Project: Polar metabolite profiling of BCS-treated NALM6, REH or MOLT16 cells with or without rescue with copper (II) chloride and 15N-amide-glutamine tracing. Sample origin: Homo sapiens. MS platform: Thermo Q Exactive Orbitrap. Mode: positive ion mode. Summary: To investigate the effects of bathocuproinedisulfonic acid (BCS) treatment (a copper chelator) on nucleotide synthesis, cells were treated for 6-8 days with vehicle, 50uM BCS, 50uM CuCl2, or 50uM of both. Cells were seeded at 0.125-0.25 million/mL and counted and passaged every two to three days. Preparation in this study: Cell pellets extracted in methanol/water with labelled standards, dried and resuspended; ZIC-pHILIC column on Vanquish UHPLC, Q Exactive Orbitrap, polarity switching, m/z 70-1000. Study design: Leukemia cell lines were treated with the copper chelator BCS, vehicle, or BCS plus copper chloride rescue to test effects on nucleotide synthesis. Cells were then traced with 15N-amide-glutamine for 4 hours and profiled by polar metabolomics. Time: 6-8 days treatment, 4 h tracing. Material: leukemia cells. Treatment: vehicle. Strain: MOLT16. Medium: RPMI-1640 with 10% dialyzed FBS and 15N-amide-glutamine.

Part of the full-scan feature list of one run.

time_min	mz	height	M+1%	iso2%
2.47	195.077	1.0e7	8	-
2.47	149.071	8.2e6	-	-
2.47	112.087	5.6e6	5	14
2.47	140.082	5.6e6	5	-
2.47	137.082	4.3e6	10	18
2.47	122.071	3.8e6	8	-
2.47	195.123	3.5e6	10	-
2.47	101.071	3.4e6	-	-
2.47	133.076	3.2e6	-	-
2.47	136.087	3.2e6	-	-
2.47	154.098	2.9e6	-	-
2.47	179.093	2.5e6	-	-
2.47	155.093	2.2e6	-	-
2.47	126.066	2.2e6	-	-
2.47	152.082	1.9e6	-	-
2.47	138.066	1.8e6	-	-
2.47	181.109	1.8e6	-	-
2.47	123.067	1.8e6	-	-
2.47	169.109	1.8e6	-	-
2.47	193.109	1.8e6	-	-
2.47	177.066	1.7e6	-	-
2.47	156.077	1.7e6	-	-
2.47	194.104	1.6e6	-	-
2.47	125.071	1.6e6	-	-
2.47	149.082	1.6e6	-	-
2.47	166.098	1.5e6	-	-
2.47	73.076	1.5e6	-	-
2.47	128.082	1.5e6	-	-
2.47	139.098	1.5e6	-	-
2.47	170.093	1.5e6	-	-
2.47	175.098	1.5e6	-	-
2.47	97.076	1.5e6	-	-
2.47	190.109	1.5e6	-	-
2.47	165.077	1.4e6	-	-
2.47	197.104	1.4e6	-	-
2.47	125.082	1.4e6	-	-
2.47	209.103	1.3e6	-	-
2.47	208.119	1.3e6	-	-
2.47	150.103	1.3e6	-	-
2.47	220.119	1.3e6	-	-
2.47	177.114	1.3e6	-	-
2.47	118.086	1.3e6	-	-
2.47	161.082	1.2e6	-	-
2.47	168.113	1.2e6	-	-
2.47	141.077	1.2e6	-	-
2.47	115.087	1.2e6	-	-
2.47	206.104	1.1e6	-	-
2.47	153.077	1.1e6	-	-
2.47	205.109	1.1e6	-	-
2.47	232.119	1.1e6	-	-
2.47	202.109	1.1e6	-	-
2.47	217.120	1.1e6	-	-
2.47	130.098	1.1e6	-	-
2.47	131.082	1.1e6	-	-
2.50	167.082	2.6e7	14	-
2.52	121.076	2.7e6	11	12
2.57	167.082	4.2e7	9	1
2.60	169.097	1.6e6	-	-
2.62	355.112	1.2e6	-	-
2.62	294.053	1.1e6	14	-
2.72	323.086	2.8e6	15	-
2.72	170.045	1.2e6	-	-
2.72	279.096	1.1e6	-	-
2.74	366.074	2.1e6	18	-
2.74	351.081	1.9e6	17	-
2.92	227.066	1.2e6	-	-
2.94	155.082	6.6e6	7	-
2.94	183.077	3.0e6	-	-
2.94	102.055	3.0e6	-	-
2.94	256.092	1.8e6	9	-
2.94	201.087	1.4e6	-	-
2.97	167.082	2.3e7	-	-
3.02	85.076	2.3e7	5	-
3.02	166.098	3.1e6	9	-
3.02	123.055	1.7e6	-	-
3.02	99.055	1.2e6	-	-
3.04	124.087	9.1e7	6	-
3.04	98.071	1.9e7	-	-
3.04	103.087	4.1e6	4	-
3.04	128.118	3.1e6	-	-
3.04	87.092	2.9e6	-	-
3.04	81.045	2.6e6	-	-
3.04	83.060	2.5e6	5	-
3.04	111.092	2.2e6	-	-
3.04	110.071	2.1e6	-	-
3.04	123.079	1.6e6	-	-
3.04	119.082	1.3e6	-	-
3.06	85.076	2.3e7	5	-
3.11	192.087	3.4e6	8	-
3.14	313.102	2.7e6	-	-
3.36	167.082	9.4e6	-	-
3.41	185.092	2.5e7	9	-
3.41	477.949	4.2e6	17	-
3.43	290.086	5.9e6	12	-
3.46	170.081	1.4e6	-	-
3.51	878.873	1.6e6	38	33
3.53	95.060	2.9e6	6	-
3.53	466.906	1.8e6	18	22
3.53	127.087	1.1e6	-	-
3.55	113.071	2.7e7	5	-
3.58	131.034	1.1e6	-	-
3.60	873.917	2.2e6	36	30
3.65	450.932	6.0e6	15	11
3.67	85.076	1.4e7	-	-
3.75	343.112	6.6e6	15	-
3.77	213.087	1.9e6	-	-
3.89	172.061	2.4e6	8	-
3.89	230.065	1.2e6	10	-
3.92	180.087	9.0e6	-	-
3.92	215.102	2.1e6	11	-
4.04	410.939	1.5e6	-	-
4.06	445.977	8.3e7	18	13
4.06	257.076	4.4e7	11	-
4.06	143.082	4.1e6	-	-
4.06	301.102	1.8e6	13	-
4.18	136.062	6.7e6	4	6
4.18	143.082	6.2e6	-	-
4.28	97.076	1.3e6	-	-
4.42	101.071	1.7e6	-	-
4.42	83.060	1.4e6	-	-
4.47	117.085	2.3e6	5	-
4.50	148.061	2.2e6	-	-
4.59	289.054	9.8e6	11	2
4.74	85.076	9.5e6	4	-
4.74	126.103	1.6e6	-	-
4.81	89.997	1.1e6	-	-
4.83	255.043	6.3e6	11	4
4.83	220.118	2.1e6	-	-
4.83	140.082	1.8e6	7	-
4.83	309.064	1.2e6	13	-
4.86	176.114	1.7e7	-	-
4.86	166.086	9.9e6	10	-
4.88	129.105	1.0e7	-	-
4.88	120.081	4.5e6	-	-
4.88	175.110	1.4e6	-	-
5.00	85.076	5.6e6	-	-
5.00	481.048	3.1e6	-	-
5.00	186.076	1.2e6	9	-
5.05	148.061	5.5e6	7	2
5.15	139.119	1.9e6	-	-
5.17	89.997	1.3e6	-	-
5.17	202.071	1.3e6	9	-
5.17	157.061	1.1e6	-	-
5.27	173.092	8.3e6	8	-
5.27	86.096	1.9e6	-	-
5.29	481.048	2.8e6	20	9
5.29	129.066	1.2e6	-	-
5.32	111.055	1.4e6	-	-
5.39	132.102	1.3e7	-	-
5.39	98.071	1.1e7	4	-
5.39	140.082	1.4e6	-	-
5.41	85.076	8.1e6	4	-
5.44	86.097	2.8e6	-	-
5.51	413.993	2.1e6	-	-
5.53	255.043	1.5e7	10	5
5.53	192.087	4.7e6	8	5
5.53	112.087	2.6e6	-	-
5.53	378.967	2.4e6	16	11
5.53	101.071	1.9e6	-	-
5.53	241.027	1.9e6	-	-
5.53	140.082	1.9e6	8	-
5.53	364.988	1.8e6	-	-
5.53	239.066	1.7e6	12	38
5.53	309.064	1.7e6	-	-
5.53	168.012	1.6e6	-	-
5.53	97.076	1.5e6	-	-
5.53	151.098	1.5e6	-	-
5.53	73.076	1.4e6	-	-
5.53	136.087	1.1e6	-	-
5.56	414.005	1.6e8	18	8
5.56	809.975	3.1e7	34	24
5.68	85.076	3.9e6	-	-
5.70	89.997	1.2e6	-	-
5.73	337.030	2.3e6	15	-
5.73	136.087	1.2e6	-	-
5.73	154.098	1.1e6	-	-
5.78	415.097	9.6e6	17	3
5.78	287.086	2.0e6	12	-
5.80	301.048	3.8e6	13	-
5.80	125.090	3.1e6	-	-
5.80	438.059	1.5e6	21	-
5.80	103.087	1.1e6	-	-
5.82	481.048	2.7e6	20	10
5.85	139.119	1.6e7	-	-
5.85	85.076	1.5e7	4	-
5.85	98.071	1.3e7	4	-
5.85	284.069	1.1e7	13	4
5.85	128.118	2.4e6	4	-
5.85	87.092	1.9e6	-	-
5.85	81.045	1.7e6	-	-
5.85	83.060	1.4e6	-	-
5.85	110.071	1.4e6	-	-
5.85	111.092	1.3e6	-	-
5.85	163.098	1.2e6	-	-
5.87	132.102	2.8e7	7	1
5.87	86.096	7.1e6	5	-
5.87	92.110	3.3e6	-	-
5.90	263.075	1.7e6	-	-
5.99	137.082	1.6e6	-	-
5.99	309.064	1.4e6	13	-
